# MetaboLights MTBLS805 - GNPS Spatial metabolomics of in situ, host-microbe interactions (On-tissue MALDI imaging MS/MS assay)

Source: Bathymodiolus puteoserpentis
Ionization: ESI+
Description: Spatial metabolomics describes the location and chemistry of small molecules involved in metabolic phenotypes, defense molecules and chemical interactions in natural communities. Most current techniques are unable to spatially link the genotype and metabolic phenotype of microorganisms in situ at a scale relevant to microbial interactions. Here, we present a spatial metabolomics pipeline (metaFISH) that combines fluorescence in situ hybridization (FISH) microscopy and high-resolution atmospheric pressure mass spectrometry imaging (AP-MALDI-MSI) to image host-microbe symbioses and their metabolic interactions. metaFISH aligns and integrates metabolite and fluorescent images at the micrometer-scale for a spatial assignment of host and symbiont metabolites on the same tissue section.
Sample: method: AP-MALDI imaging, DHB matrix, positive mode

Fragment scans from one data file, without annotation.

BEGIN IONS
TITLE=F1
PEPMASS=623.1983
214.971 17
303.112 6
324.810 6
343.779 6
350.987 88
352.181 6
371.992 6
374.284 6
412.811 6
473.704 6
478.521 6
487.002 100
488.006 25
524.638 6
530.220 6
531.546 6
558.334 6
592.095 7
END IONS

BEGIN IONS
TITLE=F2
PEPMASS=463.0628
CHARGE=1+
105.144 6
120.150 5
159.005 12
173.018 6
173.021 24
181.148 5
184.056 6
198.810 6
217.821 7
224.252 7
234.264 6
284.885 6
310.225 6
313.031 22
327.047 41
359.379 6
375.035 6
463.063 100
END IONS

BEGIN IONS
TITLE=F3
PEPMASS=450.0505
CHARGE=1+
128.869 3
156.980 3
159.005 100
160.009 13
176.008 4
177.016 18
213.117 3
295.021 37
296.024 3
313.031 62
314.035 22
333.738 3
357.915 3
374.356 3
393.351 3
416.242 3
446.898 3
450.050 41
END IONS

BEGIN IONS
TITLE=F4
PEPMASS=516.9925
104.108 31
155.136 8
161.901 8
175.175 7
186.232 7
205.774 8
221.745 7
369.087 7
383.312 7
386.336 7
455.804 7
457.231 100
458.235 8
461.419 8
485.789 7
490.273 9
491.302 7
503.229 8
END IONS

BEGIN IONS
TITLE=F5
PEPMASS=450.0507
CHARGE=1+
120.978 5
128.108 4
159.005 100
160.009 15
177.016 18
178.019 5
230.068 5
295.021 22
296.024 7
302.205 5
313.031 37
314.034 7
369.659 4
369.874 5
375.452 5
389.435 5
409.313 5
444.010 5
END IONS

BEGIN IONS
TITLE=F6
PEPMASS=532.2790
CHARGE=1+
104.108 32
105.090 5
139.111 4
202.148 4
289.767 4
347.685 4
347.746 4
425.191 4
440.144 4
449.093 4
472.214 4
473.206 29
473.226 5
473.729 4
482.872 4
505.037 4
509.045 4
532.279 100
END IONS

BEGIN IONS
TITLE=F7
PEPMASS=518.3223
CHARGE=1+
104.108 66
117.089 3
146.982 21
150.864 3
288.055 4
293.108 4
310.194 4
313.273 5
365.661 4
380.198 4
389.067 4
446.852 3
458.235 6
459.247 53
461.174 4
507.373 4
507.525 3
518.321 100
END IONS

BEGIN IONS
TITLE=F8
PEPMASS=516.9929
104.108 86
127.003 5
130.154 5
146.982 30
226.189 6
283.003 7
284.191 5
293.146 5
293.724 6
311.257 5
372.951 6
380.969 6
401.067 5
442.667 5
447.119 6
457.232 100
458.235 40
502.228 6
END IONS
